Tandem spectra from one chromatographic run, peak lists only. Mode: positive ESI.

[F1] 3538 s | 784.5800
MZ:184.0085 relInt:999 / MZ:390.2326 relInt:149 / MZ:392.2591 relInt:261 / MZ:393.2668 relInt:112 / MZ:446.3121 relInt:154 / MZ:601.5428 relInt:101 / MZ:643.6010 relInt:99 / MZ:724.5377 relInt:120 / MZ:725.5174 relInt:703 / MZ:766.5905 relInt:114

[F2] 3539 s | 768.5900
MZ:184.0399 relInt:197 / MZ:394.3753 relInt:28 / MZ:627.5673 relInt:999 / MZ:709.5496 relInt:239 / MZ:725.5429 relInt:37 / MZ:768.6013 relInt:26

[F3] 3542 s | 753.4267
MZ:339.9784 relInt:156 / MZ:361.3106 relInt:476 / MZ:362.3259 relInt:205 / MZ:364.2557 relInt:112 / MZ:379.3640 relInt:999 / MZ:392.2868 relInt:776 / MZ:393.2813 relInt:639 / MZ:709.5308 relInt:90 / MZ:735.6677 relInt:362 / MZ:736.4341 relInt:347

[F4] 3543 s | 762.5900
MZ:184.0034 relInt:999 / MZ:184.9855 relInt:232 / MZ:186.0090 relInt:88 / MZ:378.2644 relInt:26 / MZ:577.5439 relInt:418 / MZ:621.5741 relInt:31 / MZ:762.5947 relInt:69

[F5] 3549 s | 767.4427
MZ:184.0325 relInt:345 / MZ:339.9749 relInt:136 / MZ:375.3684 relInt:347 / MZ:393.3925 relInt:999 / MZ:625.5471 relInt:73 / MZ:626.5546 relInt:564 / MZ:707.5320 relInt:203 / MZ:708.5397 relInt:134 / MZ:749.8159 relInt:97 / MZ:750.4434 relInt:266

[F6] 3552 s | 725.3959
MZ:333.3081 relInt:173 / MZ:340.0211 relInt:173 / MZ:351.3378 relInt:808 / MZ:361.2529 relInt:272 / MZ:362.2666 relInt:333 / MZ:364.2679 relInt:999 / MZ:365.2537 relInt:843 / MZ:666.5333 relInt:746 / MZ:707.5681 relInt:378 / MZ:708.3994 relInt:408

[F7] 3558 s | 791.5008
MZ:184.0165 relInt:683 / MZ:418.4617 relInt:271 / MZ:435.4493 relInt:198 / MZ:436.4360 relInt:632 / MZ:605.5913 relInt:129 / MZ:606.5742 relInt:193 / MZ:607.5878 relInt:994 / MZ:651.5587 relInt:999 / MZ:733.5436 relInt:115 / MZ:775.5179 relInt:162

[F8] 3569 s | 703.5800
MZ:183.9981 relInt:999 / MZ:184.8960 relInt:24 / MZ:339.2544 relInt:28 / MZ:340.2821 relInt:42 / MZ:364.2334 relInt:150 / MZ:365.2348 relInt:144 / MZ:685.5877 relInt:209

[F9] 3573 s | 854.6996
MZ:184.0041 relInt:578 / MZ:184.9582 relInt:25 / MZ:655.6108 relInt:69 / MZ:692.6865 relInt:26 / MZ:712.6772 relInt:32 / MZ:713.6780 relInt:999 / MZ:794.7332 relInt:57 / MZ:795.6476 relInt:70 / MZ:796.6435 relInt:140 / MZ:837.6829 relInt:22

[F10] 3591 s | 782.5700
MZ:184.0299 relInt:228 / MZ:392.2987 relInt:23 / MZ:523.5211 relInt:25 / MZ:537.4929 relInt:23 / MZ:599.5302 relInt:182 / MZ:641.6232 relInt:52 / MZ:657.6816 relInt:115 / MZ:658.6801 relInt:59 / MZ:723.5201 relInt:999 / MZ:724.5027 relInt:42

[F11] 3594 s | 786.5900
MZ:184.0407 relInt:999 / MZ:339.2884 relInt:81 / MZ:364.2810 relInt:53 / MZ:392.2944 relInt:989 / MZ:392.9122 relInt:50 / MZ:395.3759 relInt:376 / MZ:420.3488 relInt:121 / MZ:448.3789 relInt:440 / MZ:474.4097 relInt:60 / MZ:768.7049 relInt:233

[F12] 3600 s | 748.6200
MZ:184.0069 relInt:999 / MZ:185.0037 relInt:95 / MZ:186.0785 relInt:25 / MZ:364.2556 relInt:510 / MZ:385.2516 relInt:199 / MZ:390.2739 relInt:48 / MZ:563.5422 relInt:38 / MZ:607.5939 relInt:224 / MZ:705.4814 relInt:24 / MZ:730.5205 relInt:97

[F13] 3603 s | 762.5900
MZ:184.0140 relInt:999 / MZ:185.0143 relInt:230 / MZ:186.0560 relInt:83 / MZ:577.5367 relInt:426 / MZ:621.6415 relInt:29

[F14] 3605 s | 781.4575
MZ:339.9870 relInt:129 / MZ:389.4026 relInt:415 / MZ:392.2675 relInt:32 / MZ:407.3939 relInt:999 / MZ:640.6758 relInt:23 / MZ:656.6772 relInt:170 / MZ:657.6790 relInt:107 / MZ:721.5130 relInt:44 / MZ:722.5350 relInt:26 / MZ:764.3229 relInt:279

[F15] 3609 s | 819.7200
MZ:183.9993 relInt:999 / MZ:185.0113 relInt:251 / MZ:186.0103 relInt:80 / MZ:463.1828 relInt:54 / MZ:634.5833 relInt:76 / MZ:673.7230 relInt:29 / MZ:695.6339 relInt:48 / MZ:760.5562 relInt:28 / MZ:800.7330 relInt:43 / MZ:801.7535 relInt:107

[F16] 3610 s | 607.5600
MZ:137.1242 relInt:85 / MZ:151.0661 relInt:60 / MZ:249.2057 relInt:169 / MZ:265.2084 relInt:72 / MZ:266.1938 relInt:74 / MZ:267.2239 relInt:895 / MZ:323.2827 relInt:65 / MZ:495.2368 relInt:96 / MZ:551.3295 relInt:999 / MZ:589.6205 relInt:70

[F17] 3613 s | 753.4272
MZ:340.0224 relInt:107 / MZ:361.3147 relInt:459 / MZ:362.2590 relInt:255 / MZ:364.2557 relInt:128 / MZ:379.3816 relInt:662 / MZ:392.2705 relInt:999 / MZ:393.2751 relInt:778 / MZ:612.5861 relInt:113 / MZ:735.6339 relInt:356 / MZ:736.4215 relInt:272

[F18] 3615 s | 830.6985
MZ:184.0023 relInt:999 / MZ:185.0050 relInt:55 / MZ:592.5962 relInt:21 / MZ:631.4608 relInt:20 / MZ:645.7076 relInt:22 / MZ:668.6497 relInt:277 / MZ:689.6604 relInt:367 / MZ:771.5394 relInt:58 / MZ:812.7542 relInt:97

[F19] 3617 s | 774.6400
MZ:184.0177 relInt:999 / MZ:184.8365 relInt:38 / MZ:385.2823 relInt:29 / MZ:390.2794 relInt:113 / MZ:589.6500 relInt:48 / MZ:633.6069 relInt:177 / MZ:731.5369 relInt:97 / MZ:756.5790 relInt:25

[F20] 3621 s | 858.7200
MZ:184.0045 relInt:999 / MZ:184.9996 relInt:177 / MZ:282.9858 relInt:158 / MZ:577.5627 relInt:55 / MZ:599.5563 relInt:61 / MZ:673.5480 relInt:100 / MZ:717.6990 relInt:268 / MZ:771.6656 relInt:72 / MZ:799.6368 relInt:51 / MZ:840.7863 relInt:61

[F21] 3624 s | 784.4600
MZ:184.0172 relInt:572 / MZ:341.9772 relInt:132 / MZ:390.3896 relInt:434 / MZ:407.4644 relInt:310 / MZ:408.4143 relInt:999 / MZ:409.4406 relInt:263 / MZ:410.4274 relInt:334 / MZ:724.5408 relInt:529 / MZ:725.5237 relInt:277 / MZ:767.4758 relInt:383

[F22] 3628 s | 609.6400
MZ:95.0853 relInt:32 / MZ:97.1011 relInt:52 / MZ:268.2994 relInt:999 / MZ:269.3028 relInt:679 / MZ:286.3099 relInt:155 / MZ:287.3131 relInt:106 / MZ:340.3568 relInt:280 / MZ:341.3598 relInt:271 / MZ:590.6216 relInt:73 / MZ:591.6253 relInt:685

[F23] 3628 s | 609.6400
MZ:268.2673 relInt:214 / MZ:269.2763 relInt:163 / MZ:286.2834 relInt:54 / MZ:287.2803 relInt:43 / MZ:340.3491 relInt:31 / MZ:341.3388 relInt:34 / MZ:355.0507 relInt:26 / MZ:590.7146 relInt:79 / MZ:591.6666 relInt:999 / MZ:592.7185 relInt:26

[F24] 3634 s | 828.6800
MZ:184.0351 relInt:999 / MZ:628.6315 relInt:30 / MZ:629.5693 relInt:346 / MZ:643.6080 relInt:68 / MZ:648.7401 relInt:28 / MZ:666.7126 relInt:750 / MZ:687.6723 relInt:679 / MZ:769.5259 relInt:63 / MZ:810.7357 relInt:77 / MZ:811.6050 relInt:26

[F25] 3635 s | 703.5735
MZ:183.9981 relInt:999 / MZ:339.2807 relInt:31 / MZ:340.2845 relInt:40 / MZ:364.2486 relInt:155 / MZ:365.2395 relInt:150 / MZ:685.5771 relInt:212

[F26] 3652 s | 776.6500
MZ:184.0166 relInt:999 / MZ:184.9733 relInt:78 / MZ:385.2762 relInt:210 / MZ:387.2832 relInt:59 / MZ:390.2700 relInt:157 / MZ:392.3050 relInt:579 / MZ:577.5710 relInt:147 / MZ:591.5702 relInt:550 / MZ:635.6890 relInt:100 / MZ:758.5963 relInt:130

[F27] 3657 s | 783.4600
MZ:95.0849 relInt:50 / MZ:139.0981 relInt:41 / MZ:146.9815 relInt:249 / MZ:184.0729 relInt:999 / MZ:185.0773 relInt:88 / MZ:287.3329 relInt:40 / MZ:503.8293 relInt:43 / MZ:578.5249 relInt:59 / MZ:600.5037 relInt:119 / MZ:750.0440 relInt:39

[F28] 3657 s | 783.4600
MZ:184.0473 relInt:344 / MZ:391.4410 relInt:106 / MZ:407.4119 relInt:263 / MZ:408.4402 relInt:183 / MZ:409.4855 relInt:237 / MZ:599.5644 relInt:166 / MZ:600.5718 relInt:170 / MZ:723.5366 relInt:766 / MZ:724.5445 relInt:999 / MZ:766.6657 relInt:103

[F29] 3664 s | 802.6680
MZ:183.9694 relInt:999 / MZ:184.8736 relInt:31 / MZ:603.5668 relInt:118 / MZ:617.6160 relInt:72 / MZ:640.7183 relInt:29 / MZ:661.6311 relInt:619 / MZ:759.5801 relInt:62 / MZ:784.5500 relInt:47 / MZ:785.5540 relInt:23

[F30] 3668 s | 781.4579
MZ:339.9709 relInt:141 / MZ:389.3873 relInt:409 / MZ:392.3050 relInt:68 / MZ:407.4037 relInt:999 / MZ:656.6466 relInt:103 / MZ:657.6636 relInt:84 / MZ:721.5229 relInt:73 / MZ:722.5386 relInt:55 / MZ:763.7634 relInt:87 / MZ:764.4388 relInt:239

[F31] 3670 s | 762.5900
MZ:184.0023 relInt:999 / MZ:184.9803 relInt:227 / MZ:186.0041 relInt:90 / MZ:378.2937 relInt:22 / MZ:577.5525 relInt:460 / MZ:621.6456 relInt:136 / MZ:744.6203 relInt:21

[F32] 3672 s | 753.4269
MZ:340.0025 relInt:165 / MZ:361.3116 relInt:560 / MZ:362.2438 relInt:257 / MZ:379.3530 relInt:999 / MZ:392.2763 relInt:983 / MZ:393.2974 relInt:943 / MZ:612.5399 relInt:159 / MZ:697.6028 relInt:170 / MZ:735.7131 relInt:501 / MZ:736.4657 relInt:289

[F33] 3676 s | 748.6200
MZ:184.0103 relInt:999 / MZ:185.0009 relInt:92 / MZ:186.0041 relInt:34 / MZ:364.2342 relInt:614 / MZ:385.2412 relInt:257 / MZ:390.2361 relInt:49 / MZ:563.5540 relInt:57 / MZ:607.5764 relInt:217 / MZ:705.4899 relInt:37 / MZ:730.5481 relInt:132

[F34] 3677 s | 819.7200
MZ:183.9999 relInt:999 / MZ:184.9929 relInt:272 / MZ:463.2796 relInt:250 / MZ:634.6216 relInt:377 / MZ:673.6742 relInt:105 / MZ:678.6784 relInt:115 / MZ:695.6637 relInt:153 / MZ:760.5873 relInt:85 / MZ:801.7189 relInt:159 / MZ:802.5245 relInt:78

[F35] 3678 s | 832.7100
MZ:184.0349 relInt:929 / MZ:185.0098 relInt:170 / MZ:186.1125 relInt:30 / MZ:561.5851 relInt:27 / MZ:689.7021 relInt:63 / MZ:690.7151 relInt:139 / MZ:691.7069 relInt:999 / MZ:745.4683 relInt:30 / MZ:773.4734 relInt:64 / MZ:814.7733 relInt:41

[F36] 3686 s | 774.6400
MZ:184.0401 relInt:999 / MZ:185.1631 relInt:24 / MZ:385.2701 relInt:37 / MZ:390.2858 relInt:101 / MZ:589.5853 relInt:31 / MZ:633.6205 relInt:144 / MZ:731.5578 relInt:145 / MZ:732.5804 relInt:28 / MZ:756.5953 relInt:30

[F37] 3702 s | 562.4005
MZ:279.3382 relInt:196 / MZ:280.2686 relInt:238 / MZ:406.4159 relInt:73 / MZ:503.3860 relInt:78 / MZ:516.6036 relInt:78 / MZ:526.5745 relInt:76 / MZ:527.4620 relInt:128 / MZ:544.4918 relInt:999 / MZ:545.4745 relInt:450 / MZ:553.5567 relInt:138

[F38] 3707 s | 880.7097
MZ:184.0175 relInt:999 / MZ:579.5483 relInt:155 / MZ:580.5258 relInt:222 / MZ:581.5191 relInt:235 / MZ:603.6284 relInt:97 / MZ:604.5757 relInt:266 / MZ:605.5686 relInt:431 / MZ:739.6899 relInt:263 / MZ:821.6687 relInt:191 / MZ:863.7059 relInt:137

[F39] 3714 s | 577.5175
MZ:135.0369 relInt:46 / MZ:149.0220 relInt:44 / MZ:237.1727 relInt:64 / MZ:239.1844 relInt:278 / MZ:247.1945 relInt:127 / MZ:265.2158 relInt:535 / MZ:321.2722 relInt:148 / MZ:503.4982 relInt:99 / MZ:559.4747 relInt:64 / MZ:577.5236 relInt:999

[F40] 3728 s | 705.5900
MZ:184.0070 relInt:999 / MZ:185.0178 relInt:41 / MZ:579.3594 relInt:168 / MZ:687.6281 relInt:142

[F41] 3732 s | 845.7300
MZ:184.0056 relInt:999 / MZ:184.9845 relInt:200 / MZ:186.0056 relInt:77 / MZ:235.9507 relInt:69 / MZ:459.2298 relInt:81 / MZ:507.3488 relInt:148 / MZ:660.6582 relInt:323 / MZ:704.6799 relInt:904 / MZ:827.6418 relInt:431 / MZ:828.5953 relInt:77

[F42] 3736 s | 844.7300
MZ:184.0254 relInt:999 / MZ:184.9995 relInt:125 / MZ:505.2359 relInt:29 / MZ:659.6506 relInt:221 / MZ:682.7867 relInt:41 / MZ:703.6898 relInt:418 / MZ:785.6343 relInt:30 / MZ:825.8200 relInt:66 / MZ:826.7753 relInt:317 / MZ:827.6497 relInt:30

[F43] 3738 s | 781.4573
MZ:184.0009 relInt:150 / MZ:340.0009 relInt:140 / MZ:389.4020 relInt:461 / MZ:392.3226 relInt:117 / MZ:407.4107 relInt:999 / MZ:656.7632 relInt:157 / MZ:721.5320 relInt:293 / MZ:722.5143 relInt:246 / MZ:763.7643 relInt:192 / MZ:764.5105 relInt:260

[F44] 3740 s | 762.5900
MZ:184.0152 relInt:999 / MZ:184.9907 relInt:240 / MZ:185.9996 relInt:96 / MZ:378.2473 relInt:22 / MZ:577.5289 relInt:478 / MZ:578.2183 relInt:23 / MZ:621.6285 relInt:123 / MZ:744.7142 relInt:28

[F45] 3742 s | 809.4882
MZ:183.9867 relInt:56 / MZ:339.9398 relInt:114 / MZ:417.4066 relInt:468 / MZ:435.4153 relInt:999 / MZ:436.1163 relInt:24 / MZ:749.5076 relInt:63 / MZ:750.6281 relInt:32 / MZ:792.3278 relInt:190

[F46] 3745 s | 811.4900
MZ:184.0345 relInt:408 / MZ:417.4541 relInt:450 / MZ:418.4652 relInt:380 / MZ:419.4721 relInt:395 / MZ:435.4619 relInt:999 / MZ:436.4763 relInt:766 / MZ:437.4781 relInt:884 / MZ:630.6708 relInt:371 / MZ:751.5585 relInt:489 / MZ:794.4944 relInt:379

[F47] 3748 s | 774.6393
MZ:184.0152 relInt:999 / MZ:184.9062 relInt:49 / MZ:385.2827 relInt:42 / MZ:390.2849 relInt:135 / MZ:589.5645 relInt:48 / MZ:633.6195 relInt:153 / MZ:731.5497 relInt:134 / MZ:756.6225 relInt:47 / MZ:774.6425 relInt:72

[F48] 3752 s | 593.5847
MZ:141.0880 relInt:326 / MZ:183.1812 relInt:288 / MZ:197.1996 relInt:380 / MZ:211.1761 relInt:306 / MZ:281.2610 relInt:481 / MZ:297.2533 relInt:308 / MZ:309.2754 relInt:599 / MZ:337.3209 relInt:999 / MZ:575.4708 relInt:410 / MZ:584.8828 relInt:661

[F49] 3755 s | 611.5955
MZ:244.2014 relInt:196 / MZ:284.3427 relInt:144 / MZ:307.2810 relInt:242 / MZ:339.3423 relInt:135 / MZ:355.0282 relInt:806 / MZ:356.0362 relInt:999 / MZ:357.0071 relInt:418 / MZ:593.6428 relInt:848 / MZ:594.7515 relInt:302 / MZ:611.6023 relInt:760

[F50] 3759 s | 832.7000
MZ:184.0098 relInt:999 / MZ:185.0109 relInt:168 / MZ:371.0922 relInt:102 / MZ:561.4856 relInt:86 / MZ:647.6071 relInt:90 / MZ:691.6926 relInt:553 / MZ:706.5002 relInt:94 / MZ:745.5612 relInt:99 / MZ:773.5876 relInt:155 / MZ:814.7405 relInt:86

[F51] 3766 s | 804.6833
MZ:184.0011 relInt:999 / MZ:184.9496 relInt:34 / MZ:420.3155 relInt:40 / MZ:533.4772 relInt:81 / MZ:547.4699 relInt:49 / MZ:605.5698 relInt:633 / MZ:619.5976 relInt:84 / MZ:663.6411 relInt:83 / MZ:745.4661 relInt:128 / MZ:786.6766 relInt:44

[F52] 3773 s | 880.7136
MZ:184.0081 relInt:999 / MZ:287.0163 relInt:186 / MZ:579.6302 relInt:226 / MZ:607.6504 relInt:239 / MZ:621.5153 relInt:524 / MZ:739.6686 relInt:277 / MZ:793.5158 relInt:206 / MZ:821.6463 relInt:419 / MZ:837.6810 relInt:176 / MZ:862.6227 relInt:130

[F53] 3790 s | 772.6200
MZ:184.0107 relInt:999 / MZ:194.9719 relInt:31 / MZ:434.2417 relInt:24 / MZ:504.4104 relInt:40 / MZ:600.5822 relInt:29 / MZ:631.5826 relInt:184 / MZ:713.4805 relInt:32 / MZ:729.5051 relInt:120 / MZ:754.6629 relInt:52 / MZ:755.6862 relInt:26

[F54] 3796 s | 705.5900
MZ:184.0186 relInt:999 / MZ:184.9390 relInt:64 / MZ:579.3868 relInt:125 / MZ:687.6253 relInt:100

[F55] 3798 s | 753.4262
MZ:361.3007 relInt:451 / MZ:362.2528 relInt:296 / MZ:379.3425 relInt:673 / MZ:390.2858 relInt:136 / MZ:392.2689 relInt:988 / MZ:393.2702 relInt:999 / MZ:508.5505 relInt:136 / MZ:612.5469 relInt:238 / MZ:735.5361 relInt:559 / MZ:736.4411 relInt:312

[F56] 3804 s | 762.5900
MZ:184.0035 relInt:999 / MZ:184.9966 relInt:238 / MZ:186.0198 relInt:107 / MZ:378.2527 relInt:31 / MZ:577.5262 relInt:680 / MZ:621.5706 relInt:67 / MZ:719.5543 relInt:20 / MZ:744.7432 relInt:22

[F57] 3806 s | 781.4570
MZ:184.0419 relInt:172 / MZ:389.3890 relInt:508 / MZ:407.3976 relInt:999 / MZ:509.5050 relInt:307 / MZ:510.5051 relInt:421 / MZ:536.4980 relInt:217 / MZ:721.5281 relInt:289 / MZ:722.5176 relInt:367 / MZ:763.8550 relInt:189 / MZ:764.6165 relInt:304

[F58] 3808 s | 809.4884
MZ:184.0290 relInt:303 / MZ:339.9611 relInt:115 / MZ:417.4214 relInt:395 / MZ:435.4242 relInt:999 / MZ:625.5542 relInt:99 / MZ:684.7068 relInt:139 / MZ:685.7658 relInt:91 / MZ:749.5818 relInt:563 / MZ:750.5704 relInt:307 / MZ:792.2903 relInt:253

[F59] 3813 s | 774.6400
MZ:184.0213 relInt:999 / MZ:185.0707 relInt:27 / MZ:385.3418 relInt:53 / MZ:390.2599 relInt:146 / MZ:589.5774 relInt:58 / MZ:633.5923 relInt:167 / MZ:731.5355 relInt:138 / MZ:732.5283 relInt:30 / MZ:756.5592 relInt:68 / MZ:757.6544 relInt:31

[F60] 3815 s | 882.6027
MZ:184.0025 relInt:999 / MZ:286.9603 relInt:150 / MZ:580.5029 relInt:224 / MZ:581.4583 relInt:351 / MZ:606.5585 relInt:321 / MZ:607.6342 relInt:558 / MZ:622.5249 relInt:617 / MZ:795.5115 relInt:278 / MZ:864.5226 relInt:260 / MZ:865.6591 relInt:220

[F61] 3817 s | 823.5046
MZ:184.0171 relInt:277 / MZ:431.4415 relInt:433 / MZ:449.4623 relInt:999 / MZ:549.4951 relInt:238 / MZ:550.5463 relInt:207 / MZ:551.5294 relInt:247 / MZ:552.5172 relInt:235 / MZ:763.6407 relInt:128 / MZ:805.7737 relInt:137 / MZ:806.6965 relInt:137

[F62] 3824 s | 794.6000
MZ:184.0421 relInt:999 / MZ:495.4739 relInt:200 / MZ:509.5683 relInt:152 / MZ:521.4913 relInt:276 / MZ:523.5163 relInt:826 / MZ:535.5821 relInt:287 / MZ:537.6032 relInt:185 / MZ:549.5142 relInt:308 / MZ:653.5900 relInt:874 / MZ:735.5800 relInt:439

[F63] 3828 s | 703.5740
MZ:184.0003 relInt:999 / MZ:339.2503 relInt:27 / MZ:340.3254 relInt:28 / MZ:364.2244 relInt:121 / MZ:365.2398 relInt:96 / MZ:685.5794 relInt:185

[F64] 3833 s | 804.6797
MZ:184.0079 relInt:970 / MZ:533.4860 relInt:213 / MZ:547.4866 relInt:124 / MZ:549.4998 relInt:151 / MZ:605.5939 relInt:999 / MZ:619.6628 relInt:115 / MZ:663.7137 relInt:61 / MZ:745.4734 relInt:149 / MZ:786.7220 relInt:90 / MZ:787.6936 relInt:142

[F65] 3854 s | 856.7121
MZ:184.0095 relInt:999 / MZ:537.5201 relInt:162 / MZ:547.5544 relInt:56 / MZ:575.5662 relInt:55 / MZ:715.8071 relInt:85 / MZ:769.5146 relInt:215 / MZ:770.5506 relInt:84 / MZ:796.6553 relInt:55 / MZ:797.5825 relInt:123 / MZ:839.7514 relInt:158

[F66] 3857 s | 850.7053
MZ:549.6045 relInt:122 / MZ:551.5242 relInt:606 / MZ:577.5486 relInt:999 / MZ:579.5513 relInt:166 / MZ:651.5614 relInt:291 / MZ:709.7228 relInt:143 / MZ:791.7097 relInt:156 / MZ:815.7387 relInt:156 / MZ:832.5109 relInt:116 / MZ:833.7003 relInt:266

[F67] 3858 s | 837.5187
MZ:184.0657 relInt:25 / MZ:339.9643 relInt:116 / MZ:445.4841 relInt:532 / MZ:463.4726 relInt:999 / MZ:651.6078 relInt:29 / MZ:652.5677 relInt:223 / MZ:777.6789 relInt:26 / MZ:778.6537 relInt:140 / MZ:820.4724 relInt:140

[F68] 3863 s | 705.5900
MZ:184.0123 relInt:999 / MZ:184.9105 relInt:54 / MZ:579.3776 relInt:173 / MZ:687.6205 relInt:138

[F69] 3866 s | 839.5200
MZ:340.0254 relInt:139 / MZ:445.4911 relInt:503 / MZ:446.4616 relInt:422 / MZ:447.4878 relInt:461 / MZ:463.4648 relInt:915 / MZ:464.4865 relInt:793 / MZ:465.4996 relInt:999 / MZ:654.5870 relInt:287 / MZ:780.6501 relInt:204 / MZ:822.4971 relInt:281

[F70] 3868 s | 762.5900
MZ:184.0266 relInt:999 / MZ:185.0297 relInt:244 / MZ:186.0167 relInt:99 / MZ:378.2755 relInt:38 / MZ:577.5510 relInt:632 / MZ:621.5970 relInt:49 / MZ:744.5552 relInt:30

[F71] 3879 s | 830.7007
MZ:183.9984 relInt:999 / MZ:549.5753 relInt:74 / MZ:575.6224 relInt:57 / MZ:631.5562 relInt:49 / MZ:645.6498 relInt:56 / MZ:668.6821 relInt:166 / MZ:689.6826 relInt:929 / MZ:771.4688 relInt:117 / MZ:812.6257 relInt:56 / MZ:813.7054 relInt:100

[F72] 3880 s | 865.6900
MZ:95.0853 relInt:45 / MZ:109.1009 relInt:38 / MZ:184.0735 relInt:39 / MZ:197.0804 relInt:999 / MZ:198.0838 relInt:402 / MZ:199.0855 relInt:89 / MZ:289.0854 relInt:63 / MZ:682.6486 relInt:73 / MZ:834.6728 relInt:35 / MZ:865.6955 relInt:698

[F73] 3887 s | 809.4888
MZ:183.9806 relInt:506 / MZ:435.3918 relInt:627 / MZ:535.4637 relInt:278 / MZ:536.4549 relInt:444 / MZ:537.4794 relInt:714 / MZ:538.5007 relInt:779 / MZ:549.5065 relInt:287 / MZ:550.5276 relInt:301 / MZ:749.5201 relInt:999 / MZ:750.5089 relInt:886

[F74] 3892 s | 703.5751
MZ:183.9916 relInt:999 / MZ:339.2592 relInt:22 / MZ:340.3118 relInt:24 / MZ:364.2045 relInt:100 / MZ:365.2375 relInt:94 / MZ:685.5757 relInt:200

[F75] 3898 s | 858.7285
MZ:184.0334 relInt:999 / MZ:283.0007 relInt:304 / MZ:577.5920 relInt:128 / MZ:599.5458 relInt:149 / MZ:673.6603 relInt:121 / MZ:696.7136 relInt:104 / MZ:717.7018 relInt:264 / MZ:771.5686 relInt:111 / MZ:799.6956 relInt:58 / MZ:841.7415 relInt:160

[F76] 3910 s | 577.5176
MZ:135.0446 relInt:85 / MZ:149.0557 relInt:73 / MZ:237.1730 relInt:97 / MZ:239.1614 relInt:539 / MZ:247.1856 relInt:248 / MZ:265.2142 relInt:999 / MZ:321.2536 relInt:285 / MZ:341.2648 relInt:76 / MZ:503.4930 relInt:178 / MZ:559.4993 relInt:83

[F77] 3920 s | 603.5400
MZ:247.2852 relInt:191 / MZ:263.1722 relInt:179 / MZ:265.2262 relInt:999 / MZ:267.2013 relInt:98 / MZ:319.2485 relInt:201 / MZ:321.3253 relInt:263 / MZ:339.3042 relInt:103 / MZ:341.2835 relInt:582 / MZ:529.5267 relInt:268 / MZ:585.4439 relInt:181

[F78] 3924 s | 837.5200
MZ:184.0110 relInt:117 / MZ:445.4880 relInt:444 / MZ:463.4926 relInt:959 / MZ:564.5516 relInt:105 / MZ:565.5366 relInt:127 / MZ:651.6269 relInt:110 / MZ:652.5762 relInt:999 / MZ:777.5645 relInt:125 / MZ:778.6564 relInt:557 / MZ:820.5464 relInt:109

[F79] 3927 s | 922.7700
MZ:311.1936 relInt:66 / MZ:575.5100 relInt:333 / MZ:576.5204 relInt:952 / MZ:577.5396 relInt:999 / MZ:622.5724 relInt:62 / MZ:623.5942 relInt:155 / MZ:649.5278 relInt:96 / MZ:650.5615 relInt:94 / MZ:651.5476 relInt:149 / MZ:905.7859 relInt:868

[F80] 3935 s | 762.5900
MZ:184.0106 relInt:999 / MZ:184.9998 relInt:263 / MZ:185.9901 relInt:91 / MZ:378.2197 relInt:32 / MZ:577.5339 relInt:619 / MZ:621.5602 relInt:47 / MZ:744.8445 relInt:26

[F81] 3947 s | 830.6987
MZ:184.0176 relInt:999 / MZ:575.5028 relInt:64 / MZ:631.5807 relInt:84 / MZ:645.6285 relInt:77 / MZ:668.6855 relInt:155 / MZ:689.6887 relInt:895 / MZ:705.6046 relInt:62 / MZ:771.5679 relInt:195 / MZ:772.6064 relInt:64 / MZ:812.7413 relInt:75

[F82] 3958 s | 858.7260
MZ:184.0262 relInt:999 / MZ:282.9932 relInt:202 / MZ:549.5056 relInt:191 / MZ:559.4697 relInt:159 / MZ:573.4869 relInt:163 / MZ:577.5681 relInt:460 / MZ:585.4988 relInt:198 / MZ:587.5948 relInt:164 / MZ:601.5518 relInt:162 / MZ:841.7659 relInt:715

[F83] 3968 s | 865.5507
MZ:340.0016 relInt:118 / MZ:473.5257 relInt:570 / MZ:474.1562 relInt:21 / MZ:491.5222 relInt:999 / MZ:492.1473 relInt:36 / MZ:806.7194 relInt:21 / MZ:848.4694 relInt:114

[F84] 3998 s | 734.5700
MZ:183.9977 relInt:999 / MZ:184.9536 relInt:52 / MZ:406.3025 relInt:34 / MZ:463.2744 relInt:131 / MZ:481.1775 relInt:21 / MZ:701.6771 relInt:232 / MZ:716.5046 relInt:44 / MZ:717.6140 relInt:214 / MZ:719.6146 relInt:54

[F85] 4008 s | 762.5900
MZ:184.0116 relInt:999 / MZ:184.9977 relInt:270 / MZ:186.0302 relInt:111 / MZ:378.2373 relInt:33 / MZ:577.5499 relInt:572 / MZ:621.6660 relInt:34 / MZ:744.6308 relInt:52

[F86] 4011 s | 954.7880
MZ:609.5345 relInt:164 / MZ:625.5557 relInt:109 / MZ:626.5508 relInt:172 / MZ:671.5237 relInt:142 / MZ:672.5112 relInt:303 / MZ:673.5939 relInt:23 / MZ:697.5587 relInt:122 / MZ:936.7590 relInt:21 / MZ:937.7990 relInt:89 / MZ:954.7872 relInt:999

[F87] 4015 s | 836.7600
MZ:536.5021 relInt:606 / MZ:537.5107 relInt:739 / MZ:550.5277 relInt:652 / MZ:551.5143 relInt:808 / MZ:562.5215 relInt:483 / MZ:563.5212 relInt:880 / MZ:564.5331 relInt:788 / MZ:565.5402 relInt:999 / MZ:651.5613 relInt:971 / MZ:819.7604 relInt:570

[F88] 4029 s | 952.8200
MZ:313.2251 relInt:24 / MZ:603.5869 relInt:85 / MZ:604.5764 relInt:229 / MZ:605.5611 relInt:217 / MZ:651.5869 relInt:77 / MZ:652.5609 relInt:319 / MZ:653.5754 relInt:369 / MZ:917.8028 relInt:48 / MZ:935.8159 relInt:999 / MZ:936.4775 relInt:33

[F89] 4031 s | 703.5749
MZ:184.0029 relInt:999 / MZ:184.8472 relInt:23 / MZ:339.3095 relInt:29 / MZ:364.2558 relInt:119 / MZ:365.2296 relInt:103 / MZ:685.6058 relInt:168

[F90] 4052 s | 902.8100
MZ:578.5499 relInt:51 / MZ:601.5607 relInt:207 / MZ:602.5475 relInt:699 / MZ:603.5481 relInt:999 / MZ:604.5706 relInt:279 / MZ:605.5634 relInt:301 / MZ:629.6439 relInt:38 / MZ:631.6752 relInt:38 / MZ:867.7768 relInt:102 / MZ:885.8052 relInt:979

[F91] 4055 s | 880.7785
MZ:535.5245 relInt:466 / MZ:597.5092 relInt:500 / MZ:598.5016 relInt:418 / MZ:599.4998 relInt:111 / MZ:623.5137 relInt:171 / MZ:624.5000 relInt:81 / MZ:625.5509 relInt:224 / MZ:626.5500 relInt:201 / MZ:863.7757 relInt:243 / MZ:880.7698 relInt:999

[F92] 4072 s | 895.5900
MZ:339.9986 relInt:120 / MZ:501.5319 relInt:538 / MZ:502.5565 relInt:386 / MZ:503.5480 relInt:779 / MZ:519.5422 relInt:693 / MZ:520.5922 relInt:577 / MZ:521.5544 relInt:999 / MZ:612.5644 relInt:126 / MZ:613.5499 relInt:117 / MZ:878.7010 relInt:215

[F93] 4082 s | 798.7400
MZ:459.2821 relInt:29 / MZ:496.4967 relInt:49 / MZ:497.4878 relInt:43 / MZ:523.5471 relInt:268 / MZ:524.5371 relInt:930 / MZ:525.5139 relInt:999 / MZ:526.1660 relInt:42 / MZ:551.5900 relInt:136 / MZ:552.5709 relInt:517 / MZ:553.5317 relInt:655

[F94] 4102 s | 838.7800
MZ:538.5261 relInt:390 / MZ:539.5323 relInt:412 / MZ:551.5241 relInt:273 / MZ:552.5272 relInt:286 / MZ:553.5230 relInt:317 / MZ:563.5445 relInt:237 / MZ:564.5359 relInt:805 / MZ:565.5270 relInt:999 / MZ:578.5471 relInt:296 / MZ:579.5480 relInt:391

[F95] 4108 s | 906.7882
MZ:574.6439 relInt:145 / MZ:600.6030 relInt:108 / MZ:605.5630 relInt:317 / MZ:606.6484 relInt:273 / MZ:607.6798 relInt:201 / MZ:623.5943 relInt:257 / MZ:624.6047 relInt:128 / MZ:649.5502 relInt:999 / MZ:650.5383 relInt:404 / MZ:889.8951 relInt:239

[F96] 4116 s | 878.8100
MZ:550.5270 relInt:37 / MZ:551.5498 relInt:40 / MZ:577.5587 relInt:284 / MZ:578.5636 relInt:898 / MZ:579.5502 relInt:999 / MZ:603.5698 relInt:94 / MZ:604.5799 relInt:351 / MZ:605.5651 relInt:471 / MZ:633.6127 relInt:31 / MZ:861.8252 relInt:262

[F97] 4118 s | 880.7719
MZ:577.5572 relInt:78 / MZ:579.5634 relInt:185 / MZ:580.5648 relInt:185 / MZ:581.5378 relInt:118 / MZ:595.5059 relInt:98 / MZ:599.5361 relInt:556 / MZ:607.5907 relInt:90 / MZ:623.5318 relInt:999 / MZ:625.5694 relInt:270 / MZ:863.8229 relInt:111

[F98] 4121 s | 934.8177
MZ:286.9840 relInt:227 / MZ:589.5784 relInt:732 / MZ:649.5924 relInt:222 / MZ:650.5259 relInt:194 / MZ:651.5283 relInt:660 / MZ:652.5676 relInt:635 / MZ:653.5966 relInt:174 / MZ:674.5292 relInt:553 / MZ:675.6271 relInt:432 / MZ:917.8041 relInt:999

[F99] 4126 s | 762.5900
MZ:184.0243 relInt:999 / MZ:185.0204 relInt:251 / MZ:186.0005 relInt:117 / MZ:378.3054 relInt:49 / MZ:577.5421 relInt:315 / MZ:621.5168 relInt:26 / MZ:744.5090 relInt:25

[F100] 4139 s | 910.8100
MZ:282.9184 relInt:236 / MZ:580.5853 relInt:108 / MZ:626.5787 relInt:190 / MZ:627.5356 relInt:123 / MZ:628.5154 relInt:225 / MZ:649.5921 relInt:174 / MZ:650.5136 relInt:999 / MZ:654.5338 relInt:120 / MZ:892.7374 relInt:125 / MZ:893.8599 relInt:101

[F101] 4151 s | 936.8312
MZ:283.0460 relInt:294 / MZ:589.6411 relInt:255 / MZ:591.6419 relInt:116 / MZ:606.6511 relInt:127 / MZ:651.5647 relInt:239 / MZ:654.6532 relInt:269 / MZ:676.5778 relInt:542 / MZ:677.5972 relInt:227 / MZ:919.0048 relInt:222 / MZ:919.9166 relInt:999

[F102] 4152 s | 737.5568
MZ:184.0883 relInt:247 / MZ:185.1277 relInt:209 / MZ:263.2205 relInt:999 / MZ:475.3568 relInt:395 / MZ:601.5905 relInt:212 / MZ:613.5985 relInt:321 / MZ:625.5161 relInt:209 / MZ:663.5543 relInt:337 / MZ:681.6077 relInt:285 / MZ:719.9319 relInt:586

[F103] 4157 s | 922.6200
MZ:529.5996 relInt:172 / MZ:530.6175 relInt:693 / MZ:547.6097 relInt:225 / MZ:548.6235 relInt:999 / MZ:577.6430 relInt:223 / MZ:625.6556 relInt:173 / MZ:626.5870 relInt:163 / MZ:639.6049 relInt:312 / MZ:640.6276 relInt:318 / MZ:905.7004 relInt:259

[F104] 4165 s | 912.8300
MZ:282.9474 relInt:322 / MZ:554.5739 relInt:139 / MZ:627.5630 relInt:399 / MZ:628.5740 relInt:924 / MZ:630.6484 relInt:336 / MZ:651.7016 relInt:156 / MZ:652.6102 relInt:999 / MZ:656.6115 relInt:222 / MZ:894.8766 relInt:846 / MZ:895.8833 relInt:876

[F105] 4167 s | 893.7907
MZ:313.2237 relInt:142 / MZ:563.5768 relInt:999 / MZ:592.5702 relInt:72 / MZ:593.5694 relInt:105 / MZ:594.5805 relInt:90 / MZ:611.5767 relInt:461 / MZ:637.5792 relInt:74 / MZ:651.5762 relInt:244 / MZ:653.5786 relInt:161 / MZ:875.8224 relInt:84

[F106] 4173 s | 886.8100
MZ:283.0645 relInt:114 / MZ:537.5699 relInt:102 / MZ:538.5650 relInt:242 / MZ:539.5525 relInt:219 / MZ:612.5892 relInt:92 / MZ:613.5764 relInt:96 / MZ:626.5955 relInt:77 / MZ:627.5887 relInt:110 / MZ:868.8605 relInt:75 / MZ:869.8354 relInt:999

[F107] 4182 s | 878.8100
MZ:576.5377 relInt:180 / MZ:577.5383 relInt:657 / MZ:578.5584 relInt:752 / MZ:579.5660 relInt:999 / MZ:580.5771 relInt:193 / MZ:581.5850 relInt:200 / MZ:604.5614 relInt:400 / MZ:605.5847 relInt:752 / MZ:607.5991 relInt:113 / MZ:861.8415 relInt:290

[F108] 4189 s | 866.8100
MZ:564.5342 relInt:272 / MZ:565.5517 relInt:461 / MZ:566.5649 relInt:596 / MZ:567.5640 relInt:619 / MZ:578.5621 relInt:555 / MZ:579.5630 relInt:701 / MZ:592.5651 relInt:794 / MZ:593.5611 relInt:999 / MZ:849.8275 relInt:249 / MZ:866.8104 relInt:255

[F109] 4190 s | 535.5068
MZ:135.0798 relInt:176 / MZ:219.1404 relInt:201 / MZ:237.2196 relInt:203 / MZ:281.2033 relInt:648 / MZ:289.2328 relInt:612 / MZ:307.2614 relInt:999 / MZ:503.1009 relInt:348 / MZ:517.2895 relInt:180 / MZ:519.1223 relInt:729 / MZ:527.0536 relInt:232

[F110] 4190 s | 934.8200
MZ:283.0182 relInt:509 / MZ:286.9908 relInt:999 / MZ:424.7909 relInt:243 / MZ:463.1713 relInt:243 / MZ:579.5261 relInt:271 / MZ:628.5246 relInt:442 / MZ:650.5211 relInt:665 / MZ:651.3812 relInt:242 / MZ:655.7482 relInt:245 / MZ:794.0385 relInt:266

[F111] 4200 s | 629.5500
MZ:267.2367 relInt:47 / MZ:271.2199 relInt:96 / MZ:289.2061 relInt:61 / MZ:341.2906 relInt:999 / MZ:342.2935 relInt:383 / MZ:343.2913 relInt:230 / MZ:345.2561 relInt:248 / MZ:555.6029 relInt:51 / MZ:573.5015 relInt:39 / MZ:611.6768 relInt:53

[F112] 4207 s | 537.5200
MZ:155.1343 relInt:160 / MZ:263.2713 relInt:169 / MZ:281.2148 relInt:782 / MZ:282.2178 relInt:225 / MZ:297.2901 relInt:169 / MZ:504.1384 relInt:362 / MZ:505.1187 relInt:141 / MZ:519.5085 relInt:319 / MZ:520.1891 relInt:999 / MZ:521.1390 relInt:267

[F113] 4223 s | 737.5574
MZ:183.9487 relInt:400 / MZ:186.0765 relInt:184 / MZ:263.2810 relInt:999 / MZ:475.3677 relInt:462 / MZ:601.5623 relInt:382 / MZ:613.7321 relInt:228 / MZ:663.5673 relInt:496 / MZ:702.5491 relInt:173 / MZ:719.7314 relInt:916 / MZ:720.6581 relInt:181

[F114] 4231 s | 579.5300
MZ:123.0630 relInt:127 / MZ:137.0968 relInt:138 / MZ:151.0913 relInt:109 / MZ:221.1982 relInt:109 / MZ:239.1913 relInt:999 / MZ:240.1813 relInt:120 / MZ:249.2381 relInt:163 / MZ:265.2370 relInt:170 / MZ:266.2511 relInt:184 / MZ:267.2401 relInt:718

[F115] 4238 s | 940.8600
MZ:591.6530 relInt:144 / MZ:592.7130 relInt:129 / MZ:593.7214 relInt:204 / MZ:613.6669 relInt:308 / MZ:656.7051 relInt:246 / MZ:659.6646 relInt:300 / MZ:684.7584 relInt:119 / MZ:922.9045 relInt:432 / MZ:923.9332 relInt:999 / MZ:940.8683 relInt:606

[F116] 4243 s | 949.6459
MZ:340.0066 relInt:98 / MZ:557.6258 relInt:735 / MZ:575.6136 relInt:999 / MZ:625.4352 relInt:21 / MZ:639.6352 relInt:28 / MZ:667.6766 relInt:74 / MZ:931.8516 relInt:28 / MZ:932.7623 relInt:97

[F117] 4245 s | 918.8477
MZ:577.5368 relInt:233 / MZ:591.5618 relInt:393 / MZ:603.5609 relInt:131 / MZ:605.5875 relInt:778 / MZ:617.5898 relInt:679 / MZ:619.6115 relInt:999 / MZ:631.6172 relInt:221 / MZ:645.6186 relInt:321 / MZ:901.8799 relInt:371 / MZ:918.8563 relInt:927

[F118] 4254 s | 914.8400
MZ:565.6333 relInt:204 / MZ:587.6507 relInt:171 / MZ:629.6664 relInt:206 / MZ:630.6645 relInt:310 / MZ:631.7019 relInt:185 / MZ:654.6642 relInt:473 / MZ:659.6348 relInt:192 / MZ:896.8918 relInt:395 / MZ:897.9277 relInt:999 / MZ:914.8353 relInt:886

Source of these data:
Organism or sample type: Homo sapiens
MS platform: LTQ Orbitrap Velos
Preparation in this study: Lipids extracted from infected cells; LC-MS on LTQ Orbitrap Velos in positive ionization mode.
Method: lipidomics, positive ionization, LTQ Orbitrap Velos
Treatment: icSARS-CoV delta ORF6 mutant infection
Strain: 2B4
Dose: MOI 5
Time: 36 h post-infection
Material: cells
Title: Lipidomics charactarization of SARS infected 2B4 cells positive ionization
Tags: proteomics
